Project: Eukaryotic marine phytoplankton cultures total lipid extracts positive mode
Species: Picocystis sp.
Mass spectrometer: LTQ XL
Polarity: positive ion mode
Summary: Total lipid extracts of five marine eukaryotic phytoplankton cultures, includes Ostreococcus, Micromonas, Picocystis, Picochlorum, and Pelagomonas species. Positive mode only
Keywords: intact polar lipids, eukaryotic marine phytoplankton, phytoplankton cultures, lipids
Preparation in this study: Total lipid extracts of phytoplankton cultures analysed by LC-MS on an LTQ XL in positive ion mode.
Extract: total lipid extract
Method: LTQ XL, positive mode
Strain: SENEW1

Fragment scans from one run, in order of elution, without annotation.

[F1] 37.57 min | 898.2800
10-50% | 551.6365 / 600.5446 / 638.4853 / 758.2603 / 819.3640 / 837.4402 / 838.4824 / 839.4462 / 862.4686 / 863.4863 / 877.7958 / 878.4327
50-100% | 599.4000 / 601.5667 / 637.3917 / 879.5685 / 880.6020 / 881.7188

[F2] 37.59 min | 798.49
10-50% | 495.7402 / 524.5062 / 537.5551 / 542.3730 / 551.5499 / 552.5472 / 658.9883 / 737.0449 / 739.3582 / 761.8954 / 779.3276 / 780.2414 / 781.0821 / 781.7847
50-100% | 523.4280 / 738.2619 / 760.7009 / 762.9199

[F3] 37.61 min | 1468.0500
0-10% | 1405.8960 / 1435.6688 / 1448.8444
10-50% | 688.3530 / 1117.0912 / 1206.3129 / 1353.4292 / 1382.4844 / 1390.1232 / 1428.6832 / 1431.5826 / 1436.4349 / 1438.2114 / 1440.6758 / 1448.0936 / 1449.5905 / 1459.0861
50-100% | 1407.2562

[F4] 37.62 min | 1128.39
10-50% | 849.5375 / 888.7505 / 913.2273 / 999.4020 / 1047.7322 / 1064.6826 / 1065.5730 / 1068.5950 / 1070.2913 / 1091.7775 / 1095.9673 / 1097.6355 / 1110.0089 / 1111.7603
50-100% | 1103.3083 / 1104.8322 / 1109.2992 / 1110.8123

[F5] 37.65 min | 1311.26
10-50% | 950.5917 / 1159.2660 / 1170.0186 / 1242.2881 / 1255.6454 / 1256.9277 / 1261.4124 / 1271.5573 / 1274.5060 / 1277.7170 / 1278.6575 / 1279.8606 / 1282.6493 / 1285.3300 / 1290.9493 / 1291.9536 / 1293.0906
50-100% | 1265.9127

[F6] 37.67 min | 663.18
0-10% | 495.1705
10-50% | 551.2711 / 606.5486
50-100% | 607.3175

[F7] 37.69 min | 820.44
10-50% | 500.2677 / 521.3416 / 523.5225 / 575.4042 / 636.5844 / 664.9000 / 680.1068 / 759.1822 / 760.4753 / 761.5353 / 762.3101 / 773.7862 / 803.4610
50-100% | 547.4664 / 549.4996 / 800.5515 / 801.4363 / 802.4539

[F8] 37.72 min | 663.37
0-10% | 495.3141 / 552.3199
10-50% | 551.2009 / 608.2840
50-100% | 607.2677

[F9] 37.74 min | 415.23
0-10% | 239.0849 / 327.9592 / 353.0737 / 396.4228 / 398.2346
10-50% | 220.9960 / 265.0818 / 278.8339 / 283.1428 / 301.0492 / 302.2101 / 309.1096 / 371.2161 / 397.1598 / 406.2688
50-100% | 133.0083 / 177.0649 / 327.1379

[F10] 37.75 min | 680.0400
0-10% | 566.9471 / 623.3974 / 660.4662
10-50% | 661.2866 / 662.7069
50-100% | 663.4357

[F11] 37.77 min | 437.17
10-50% | 300.8479 / 350.7563 / 352.8997 / 367.2061 / 368.7926 / 369.8346 / 375.8293 / 377.7000 / 393.2538 / 395.2961 / 399.0638 / 399.9629 / 400.9611 / 419.0834 / 420.0180
50-100% | 376.9047 / 391.0080 / 392.0224

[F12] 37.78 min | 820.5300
10-50% | 521.4778 / 547.3445 / 563.3286 / 575.4006 / 637.5663 / 679.6388 / 760.3934 / 761.4150 / 775.0681 / 781.5501 / 785.4077 / 800.3223 / 810.2819 / 811.5067
50-100% | 549.4168 / 801.4811 / 802.4963 / 803.4337

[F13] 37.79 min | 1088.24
0-10% | 828.6364 / 924.1873 / 925.2430 / 1069.1887 / 1070.3181 / 1086.6489
10-50% | 664.6054
50-100% | 666.5222 / 926.2896

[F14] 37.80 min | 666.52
0-10% | 366.2843 / 384.3224 / 426.3765 / 436.3984 / 620.5656
10-50% | 264.2917 / 265.2036 / 282.2787 / 300.1923
50-100% | 648.5975

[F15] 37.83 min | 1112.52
0-10% | 447.0980
10-50% | 446.0519 / 688.5365 / 689.6624 / 949.5537 / 950.6417
50-100% | 445.0393 / 948.5361

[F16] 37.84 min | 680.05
0-10% | 567.4102 / 619.5107 / 623.3176 / 624.4292 / 633.1000
10-50% | 661.3286 / 662.7773
50-100% | 663.4881

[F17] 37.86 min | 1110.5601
0-10% | 686.6005 / 689.7097 / 930.5062 / 947.9393 / 949.5244 / 1070.0928 / 1077.3682 / 1078.4447 / 1092.7487
10-50% | 688.5729
50-100% | 445.0117 / 948.5574

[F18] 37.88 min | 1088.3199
0-10% | 684.6210 / 828.4443 / 924.2092
10-50% | 664.5870 / 925.6688
50-100% | 666.4883 / 926.3837

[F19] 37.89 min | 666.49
0-10% | 265.2885 / 426.4861 / 436.4023
10-50% | 264.1919 / 300.2707 / 630.6024 / 647.8659
50-100% | 282.2474 / 648.5739

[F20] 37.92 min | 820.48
10-50% | 519.3663 / 521.3417 / 523.5606 / 548.3665 / 561.5770 / 563.4916 / 575.5942 / 681.8068 / 760.3805 / 761.6432 / 783.4668 / 795.9005
50-100% | 547.3943 / 549.4520 / 800.9179 / 801.6791 / 802.5760 / 803.4604

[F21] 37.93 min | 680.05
0-10% | 623.3564 / 624.3275
10-50% | 661.1843 / 662.6055
50-100% | 663.3140

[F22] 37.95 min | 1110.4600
0-10% | 686.6530 / 768.4908 / 930.6641 / 946.5125 / 1092.4072
10-50% | 688.5613
50-100% | 445.0952 / 948.4808

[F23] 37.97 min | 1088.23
0-10% | 684.5328 / 828.5905
10-50% | 664.6152 / 665.8434 / 924.3480 / 925.6199
50-100% | 666.5761 / 926.2640

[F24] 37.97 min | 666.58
0-10% | 265.2217 / 384.4461 / 426.3892 / 436.3901 / 630.6379 / 647.5449
10-50% | 300.1702
50-100% | 282.2972 / 648.6496

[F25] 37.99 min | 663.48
0-10% | 495.2191 / 552.2982
10-50% | 551.2328 / 608.3004
50-100% | 607.2581

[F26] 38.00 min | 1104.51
10-50% | 681.3368 / 686.5159 / 885.5906 / 908.5938 / 909.4829 / 941.2161 / 942.3464 / 950.3319 / 997.6008 / 1009.2029 / 1012.5947 / 1019.7241 / 1059.3533 / 1068.6255 / 1085.0508 / 1086.5927 / 1087.4490
50-100% | 685.4423

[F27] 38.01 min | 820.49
10-50% | 523.5302 / 535.4263 / 547.2897 / 548.5231 / 561.3907 / 563.3622 / 575.5269 / 684.7426 / 760.2849 / 761.2466 / 762.4163 / 784.3463 / 810.6635
50-100% | 521.4033 / 549.5021 / 801.4245 / 802.5036 / 803.5623

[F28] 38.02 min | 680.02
0-10% | 567.2203 / 624.3795 / 643.5494 / 660.7441
10-50% | 623.1169 / 661.4308 / 662.6241
50-100% | 663.3857

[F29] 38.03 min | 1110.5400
0-10% | 768.5001 / 930.5685 / 946.5463 / 947.9167 / 949.5811
10-50% | 688.5090
50-100% | 445.0037 / 948.5382

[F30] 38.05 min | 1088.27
0-10% | 665.7533 / 684.5359 / 828.4607
10-50% | 664.5422 / 924.2178 / 925.6974
50-100% | 666.6310 / 926.3345
